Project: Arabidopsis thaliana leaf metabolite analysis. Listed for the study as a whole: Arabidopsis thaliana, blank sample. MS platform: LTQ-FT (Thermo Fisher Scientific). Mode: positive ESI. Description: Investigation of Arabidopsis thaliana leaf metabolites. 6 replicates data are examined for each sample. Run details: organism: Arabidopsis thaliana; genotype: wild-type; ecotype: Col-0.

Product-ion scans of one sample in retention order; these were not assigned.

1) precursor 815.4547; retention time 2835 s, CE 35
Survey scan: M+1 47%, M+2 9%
[(505.187 100) (506.232 25) (521.221 9) (522.547 5) (523.266 20) (524.276 4) (533.235 24) (534.210 5) (549.280 8) (551.252 36) (552.309 9) (653.454 3)]

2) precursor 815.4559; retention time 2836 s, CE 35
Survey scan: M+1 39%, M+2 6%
[(439.962 3) (505.285 100) (506.280 22) (521.211 11) (522.418 5) (523.287 15) (524.240 4) (533.319 18) (534.353 7) (549.304 8) (550.401 3) (551.281 33) (552.297 7) (653.426 3) (797.374 2)]

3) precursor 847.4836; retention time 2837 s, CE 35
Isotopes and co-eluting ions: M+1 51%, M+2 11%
[(505.236 13) (506.236 3) (507.240 3) (523.282 10) (533.283 5) (534.297 3) (537.296 100) (538.359 24) (550.677 3) (551.305 45) (552.303 15) (553.219 7) (555.318 3) (565.288 5) (581.250 5) (685.445 3) (829.625 32) (830.513 3)]

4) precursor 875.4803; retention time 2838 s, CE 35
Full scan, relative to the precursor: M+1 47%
[(505.271 22) (523.293 100) (524.317 20) (533.245 24) (534.300 7) (551.239 16) (552.296 5) (553.297 15) (565.266 42) (566.379 9) (581.363 11) (585.441 6) (593.302 43) (594.400 10) (613.447 5) (793.447 5) (815.400 35) (816.450 13)]

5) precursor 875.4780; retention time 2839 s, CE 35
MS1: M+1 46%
[(505.279 25) (523.296 100) (524.354 23) (533.271 20) (534.356 7) (535.458 6) (551.267 25) (552.262 9) (553.200 14) (565.224 51) (566.202 9) (581.217 8) (585.141 6) (593.259 37) (594.344 12) (613.420 11) (815.436 30) (816.521 9)]

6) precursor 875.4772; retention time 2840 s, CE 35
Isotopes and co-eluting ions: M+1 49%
[(505.203 31) (523.255 100) (524.380 26) (533.240 22) (535.387 8) (551.379 31) (552.336 9) (553.341 16) (565.283 61) (566.380 17) (581.243 11) (585.353 7) (593.272 40) (594.251 12) (613.305 10) (793.599 9) (815.421 39) (816.486 15)]

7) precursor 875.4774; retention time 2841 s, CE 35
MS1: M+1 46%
[(505.279 45) (523.233 100) (524.229 24) (533.270 20) (535.298 11) (551.276 48) (552.251 11) (553.345 25) (565.266 93) (566.374 17) (581.299 12) (585.374 9) (593.326 42) (594.429 14) (613.052 10) (777.342 9) (815.401 37) (816.426 16)]

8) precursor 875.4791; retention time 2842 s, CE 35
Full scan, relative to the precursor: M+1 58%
[(505.248 43) (506.291 8) (523.192 82) (524.250 25) (533.346 20) (535.316 14) (551.249 70) (552.322 20) (553.341 16) (565.207 100) (566.369 23) (581.354 13) (585.376 12) (593.300 39) (594.405 12) (613.376 14) (815.421 45) (816.493 14)]

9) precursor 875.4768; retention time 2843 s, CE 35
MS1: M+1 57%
[(505.249 49) (506.265 10) (523.222 71) (524.255 16) (533.310 21) (535.322 18) (551.261 53) (552.243 10) (553.338 17) (565.243 100) (566.294 23) (581.417 17) (585.305 11) (593.315 30) (613.302 12) (777.428 10) (815.444 34) (816.498 18)]

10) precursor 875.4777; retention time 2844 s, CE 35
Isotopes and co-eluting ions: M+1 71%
[(505.182 53) (506.150 9) (523.292 62) (524.369 12) (533.251 19) (535.288 17) (537.380 10) (551.285 64) (552.265 15) (553.309 14) (565.258 100) (566.316 27) (581.257 15) (585.383 10) (593.271 29) (613.340 10) (815.398 35) (816.509 14)]

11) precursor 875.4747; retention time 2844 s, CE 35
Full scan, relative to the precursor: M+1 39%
[(505.229 49) (506.241 9) (523.327 57) (524.337 10) (533.330 17) (534.340 9) (535.344 23) (551.277 74) (552.281 19) (553.246 13) (565.260 100) (566.268 33) (581.128 12) (583.297 13) (585.485 14) (593.291 26) (815.367 24) (816.527 15)]

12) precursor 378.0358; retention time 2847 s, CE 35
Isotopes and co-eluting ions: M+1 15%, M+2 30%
[(308.007 10) (309.187 24) (310.025 100) (311.040 14)]

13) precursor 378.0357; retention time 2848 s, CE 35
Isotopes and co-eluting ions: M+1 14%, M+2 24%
[(307.961 10) (309.220 22) (309.985 100) (311.082 12)]

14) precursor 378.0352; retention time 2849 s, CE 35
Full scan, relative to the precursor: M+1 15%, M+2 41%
[(307.991 13) (309.192 21) (310.010 100) (311.080 13)]

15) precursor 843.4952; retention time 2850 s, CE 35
[(533.238 100) (534.262 24) (551.282 45) (552.286 10)]

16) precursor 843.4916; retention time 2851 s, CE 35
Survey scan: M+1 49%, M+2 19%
[(505.337 2) (533.242 100) (534.223 26) (551.249 47) (552.339 10) (645.261 2) (681.386 3)]

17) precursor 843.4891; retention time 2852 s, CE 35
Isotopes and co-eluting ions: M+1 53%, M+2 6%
[(533.315 100) (534.267 22) (549.430 2) (551.252 46) (552.258 11) (645.469 2)]

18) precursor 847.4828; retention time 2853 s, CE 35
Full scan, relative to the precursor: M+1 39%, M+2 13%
[(505.206 12) (506.201 3) (523.256 100) (524.351 21) (533.367 11) (534.328 11) (535.387 12) (537.216 37) (538.341 9) (551.280 15) (552.329 10) (553.251 19) (565.255 61) (566.324 15) (581.335 6) (685.345 4) (829.587 56) (830.583 4)]

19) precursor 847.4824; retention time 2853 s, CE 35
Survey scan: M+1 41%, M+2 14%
[(453.261 5) (505.141 8) (523.282 100) (524.384 20) (533.191 10) (534.259 13) (535.282 10) (536.726 7) (537.369 31) (538.441 9) (551.331 16) (552.325 5) (553.238 9) (565.291 69) (566.245 19) (581.247 4) (829.640 42) (830.570 6)]

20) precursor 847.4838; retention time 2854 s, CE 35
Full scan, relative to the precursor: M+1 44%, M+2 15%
[(453.253 3) (505.285 6) (523.244 100) (524.230 21) (533.245 5) (534.221 10) (535.295 9) (537.218 26) (538.208 5) (551.242 12) (552.335 7) (553.388 10) (565.250 51) (566.285 17) (777.327 3) (829.345 20) (829.979 17) (830.646 4)]

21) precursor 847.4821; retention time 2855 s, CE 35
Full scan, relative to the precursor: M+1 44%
[(453.157 3) (505.249 7) (523.246 100) (524.264 25) (533.369 6) (534.267 7) (535.362 10) (537.205 26) (538.292 7) (551.294 14) (552.286 8) (553.230 8) (565.258 67) (566.250 16) (685.454 4) (777.425 3) (829.630 40) (830.560 5)]

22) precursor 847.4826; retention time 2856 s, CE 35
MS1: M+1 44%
[(505.326 3) (523.280 100) (524.222 20) (533.303 7) (534.413 8) (535.316 7) (537.272 23) (538.335 3) (551.290 12) (552.207 6) (553.319 7) (565.250 57) (566.212 14) (581.314 3) (685.328 4) (749.420 4) (829.647 50) (830.495 5)]

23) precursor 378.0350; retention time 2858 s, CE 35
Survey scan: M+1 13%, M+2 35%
[(307.994 23) (309.233 23) (310.000 100) (310.997 11)]

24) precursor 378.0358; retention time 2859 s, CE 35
[(307.950 19) (308.988 15) (309.944 100) (310.988 13)]

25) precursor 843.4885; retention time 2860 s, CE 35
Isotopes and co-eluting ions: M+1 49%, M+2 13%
[(389.282 2) (505.187 2) (533.268 67) (534.386 17) (551.281 100) (552.247 23) (681.547 2)]

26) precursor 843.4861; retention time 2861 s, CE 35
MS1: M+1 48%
[(533.290 55) (534.333 14) (551.284 100) (552.270 22) (681.422 3)]

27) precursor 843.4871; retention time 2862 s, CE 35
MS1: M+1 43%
[(333.226 2) (533.270 56) (534.251 15) (551.273 100) (552.271 26) (681.345 2)]

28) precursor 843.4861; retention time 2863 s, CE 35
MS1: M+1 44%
[(333.270 2) (505.252 4) (533.276 52) (534.262 11) (551.246 100) (552.236 23) (681.480 3)]

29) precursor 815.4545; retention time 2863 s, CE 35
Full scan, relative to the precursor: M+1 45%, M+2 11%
[(437.929 2) (440.090 5) (505.272 15) (506.311 3) (521.278 5) (523.212 100) (524.292 26) (533.231 70) (534.189 19) (549.204 4) (653.435 3) (797.574 5)]

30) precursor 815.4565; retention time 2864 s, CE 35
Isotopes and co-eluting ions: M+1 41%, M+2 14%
[(305.304 2) (438.042 2) (440.020 3) (505.196 13) (506.340 2) (521.405 3) (523.292 100) (524.285 21) (533.217 67) (534.238 17) (549.216 2) (653.371 5) (797.462 3) (798.515 2)]

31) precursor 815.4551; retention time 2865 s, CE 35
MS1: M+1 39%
[(437.992 3) (505.269 8) (521.198 5) (523.258 100) (524.245 23) (533.306 66) (534.388 18) (549.259 3) (653.325 3) (797.443 3)]

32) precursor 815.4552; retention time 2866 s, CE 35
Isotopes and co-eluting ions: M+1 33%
[(361.117 2) (505.180 7) (521.185 8) (523.254 100) (524.356 24) (533.252 68) (534.314 18) (653.502 3) (797.365 4)]

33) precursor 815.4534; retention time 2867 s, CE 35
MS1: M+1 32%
[(303.065 2) (505.234 5) (506.251 2) (521.247 10) (523.257 100) (524.251 21) (533.277 66) (534.260 17) (653.436 4) (797.485 4)]

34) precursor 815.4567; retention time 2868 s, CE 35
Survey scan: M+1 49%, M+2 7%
[(505.404 6) (521.248 12) (523.229 100) (524.256 19) (533.263 68) (534.275 15) (653.373 3) (769.489 3) (797.299 2)]

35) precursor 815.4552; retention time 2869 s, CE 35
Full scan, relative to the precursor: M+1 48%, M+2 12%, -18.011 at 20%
[(303.135 4) (505.206 6) (521.184 16) (523.212 100) (524.294 20) (533.200 72) (534.246 17) (653.406 4) (769.439 3) (797.511 4)]

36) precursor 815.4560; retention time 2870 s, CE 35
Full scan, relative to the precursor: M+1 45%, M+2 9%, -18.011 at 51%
[(303.139 5) (440.074 3) (505.233 5) (521.191 23) (522.436 10) (523.242 100) (524.234 20) (533.271 94) (534.364 21) (769.537 5) (797.308 4)]

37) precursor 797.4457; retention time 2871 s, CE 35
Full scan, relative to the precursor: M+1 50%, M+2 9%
[(505.230 100) (506.324 21) (533.251 54) (534.268 13) (635.309 2)]

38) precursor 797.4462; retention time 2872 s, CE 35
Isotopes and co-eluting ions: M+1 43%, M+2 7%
[(505.258 100) (506.273 21) (533.234 50) (534.210 14) (635.325 3)]

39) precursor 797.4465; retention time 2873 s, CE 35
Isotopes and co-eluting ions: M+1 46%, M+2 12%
[(505.261 100) (506.310 26) (533.298 52) (534.341 10)]

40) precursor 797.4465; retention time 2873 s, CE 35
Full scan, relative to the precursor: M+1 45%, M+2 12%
[(505.221 100) (506.210 24) (533.202 49) (534.249 14) (635.318 2)]

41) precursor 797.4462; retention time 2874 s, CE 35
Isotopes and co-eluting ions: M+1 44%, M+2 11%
[(505.222 100) (506.270 23) (533.279 48) (534.363 13) (635.353 3)]

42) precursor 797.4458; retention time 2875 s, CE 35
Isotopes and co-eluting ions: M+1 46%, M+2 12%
[(505.207 100) (506.319 24) (533.218 51) (534.344 11) (635.294 2)]

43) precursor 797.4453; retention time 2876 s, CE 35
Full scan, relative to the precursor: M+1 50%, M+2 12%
[(505.233 100) (506.238 22) (533.251 55) (534.314 13)]

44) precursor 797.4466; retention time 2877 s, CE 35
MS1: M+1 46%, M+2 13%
[(505.284 100) (506.264 24) (533.270 47) (534.379 11) (635.343 2)]

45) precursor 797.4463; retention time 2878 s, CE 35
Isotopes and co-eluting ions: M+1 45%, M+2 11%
[(505.248 100) (506.210 20) (533.203 50) (534.229 12) (635.372 4)]

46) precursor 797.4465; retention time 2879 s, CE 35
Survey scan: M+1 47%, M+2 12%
[(505.199 100) (506.244 24) (533.302 51) (534.287 15) (635.333 2)]

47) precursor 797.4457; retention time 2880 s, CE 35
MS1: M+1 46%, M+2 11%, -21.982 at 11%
[(505.223 100) (506.274 21) (533.286 52) (534.377 13)]

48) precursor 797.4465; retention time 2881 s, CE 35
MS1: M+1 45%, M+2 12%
[(505.267 100) (506.292 22) (533.259 54) (534.383 9) (635.431 3)]

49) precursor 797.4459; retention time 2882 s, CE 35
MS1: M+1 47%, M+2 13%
[(505.250 100) (506.328 22) (533.224 45) (534.214 10)]

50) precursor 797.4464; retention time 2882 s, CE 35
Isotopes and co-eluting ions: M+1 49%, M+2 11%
[(505.269 100) (506.254 20) (533.290 49) (534.271 12) (635.400 3)]

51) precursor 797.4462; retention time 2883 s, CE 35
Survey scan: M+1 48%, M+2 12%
[(505.210 100) (506.260 23) (533.269 51) (534.374 12) (635.415 3)]

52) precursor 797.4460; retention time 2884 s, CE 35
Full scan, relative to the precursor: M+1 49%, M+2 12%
[(505.164 100) (506.186 20) (533.269 52) (534.286 12) (635.386 4)]

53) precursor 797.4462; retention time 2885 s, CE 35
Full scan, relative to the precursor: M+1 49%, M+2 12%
[(505.208 100) (506.274 22) (533.241 53) (534.309 15) (635.284 4)]

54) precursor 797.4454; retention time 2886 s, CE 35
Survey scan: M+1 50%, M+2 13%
[(505.255 100) (506.284 22) (533.302 48) (534.343 11) (635.392 3)]

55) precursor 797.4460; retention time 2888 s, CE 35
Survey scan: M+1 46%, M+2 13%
[(505.207 100) (506.282 22) (533.195 46) (534.298 9) (635.224 2)]

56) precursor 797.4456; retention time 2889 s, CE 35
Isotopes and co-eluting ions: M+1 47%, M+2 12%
[(505.195 100) (506.308 24) (533.235 50) (534.230 11) (635.324 2)]

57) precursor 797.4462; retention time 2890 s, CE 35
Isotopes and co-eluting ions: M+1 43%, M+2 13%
[(505.256 100) (506.323 21) (533.252 49) (534.309 12) (635.455 3)]

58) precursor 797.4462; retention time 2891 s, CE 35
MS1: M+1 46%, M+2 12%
[(505.248 100) (506.240 21) (533.280 50) (534.282 13) (635.346 3)]

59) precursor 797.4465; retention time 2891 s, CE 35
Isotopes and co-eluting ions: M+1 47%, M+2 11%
[(505.231 100) (506.252 24) (533.236 52) (534.257 12) (635.362 3)]

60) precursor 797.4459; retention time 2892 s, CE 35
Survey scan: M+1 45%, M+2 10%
[(505.248 100) (506.351 22) (533.239 51) (534.300 13) (635.396 3)]

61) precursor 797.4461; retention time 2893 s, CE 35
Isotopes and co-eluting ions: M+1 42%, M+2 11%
[(505.218 100) (506.310 23) (533.269 48) (534.328 11) (635.329 3)]

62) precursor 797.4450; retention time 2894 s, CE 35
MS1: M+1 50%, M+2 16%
[(505.270 100) (506.348 20) (533.234 48) (534.306 11) (635.434 2)]

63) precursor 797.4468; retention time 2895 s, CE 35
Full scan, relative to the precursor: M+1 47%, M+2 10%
[(505.275 100) (506.338 17) (533.247 49) (534.360 12) (635.304 2)]

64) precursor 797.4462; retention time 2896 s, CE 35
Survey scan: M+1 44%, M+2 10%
[(505.205 100) (506.297 23) (533.237 47) (534.234 12) (635.418 2)]

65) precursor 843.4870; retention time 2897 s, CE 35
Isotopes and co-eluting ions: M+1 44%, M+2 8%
[(453.208 4) (533.256 100) (534.229 24) (551.272 41) (552.356 9) (681.552 2) (731.361 3) (745.442 5)]

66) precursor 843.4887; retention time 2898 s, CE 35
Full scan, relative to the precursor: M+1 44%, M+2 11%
[(453.165 3) (533.204 100) (534.364 24) (551.293 40) (552.263 8) (731.499 3) (745.329 4)]

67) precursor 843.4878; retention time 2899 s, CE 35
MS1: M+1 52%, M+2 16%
[(453.299 3) (533.272 100) (534.332 22) (551.215 38) (552.311 9) (681.509 2) (731.386 3) (745.365 5)]

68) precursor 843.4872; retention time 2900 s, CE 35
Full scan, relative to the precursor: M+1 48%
[(453.347 3) (533.311 100) (534.272 24) (551.246 46) (552.250 11) (681.480 3) (731.331 3) (745.343 6) (746.276 2)]

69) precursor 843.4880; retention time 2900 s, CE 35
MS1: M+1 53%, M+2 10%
[(439.158 2) (453.169 4) (533.308 100) (534.315 23) (551.255 45) (552.239 12) (731.492 4) (745.413 5) (746.399 2)]

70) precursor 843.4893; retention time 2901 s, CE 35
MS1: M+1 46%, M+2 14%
[(439.227 3) (453.276 5) (533.223 100) (534.295 26) (551.347 59) (552.339 12) (731.309 3) (745.399 6)]

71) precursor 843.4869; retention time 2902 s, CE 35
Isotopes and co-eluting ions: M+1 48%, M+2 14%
[(439.200 3) (453.177 5) (533.251 100) (534.240 24) (551.289 70) (552.320 16) (681.530 3) (731.322 4) (745.411 8)]

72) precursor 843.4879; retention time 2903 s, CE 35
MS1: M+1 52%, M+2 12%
[(439.262 3) (453.236 6) (533.313 100) (534.280 24) (551.219 72) (552.232 16) (681.434 3) (731.278 4) (745.410 6) (746.472 3)]

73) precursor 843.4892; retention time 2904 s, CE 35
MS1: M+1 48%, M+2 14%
[(439.116 3) (453.250 8) (454.339 2) (533.258 100) (534.341 25) (551.232 96) (552.227 24) (681.330 4) (731.423 4) (745.326 7) (746.456 5)]

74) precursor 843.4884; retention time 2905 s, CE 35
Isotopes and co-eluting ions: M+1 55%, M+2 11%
[(439.286 3) (453.233 9) (454.257 2) (533.288 94) (534.373 21) (551.280 100) (552.296 24) (681.412 4) (731.400 4) (745.413 7) (746.247 3)]
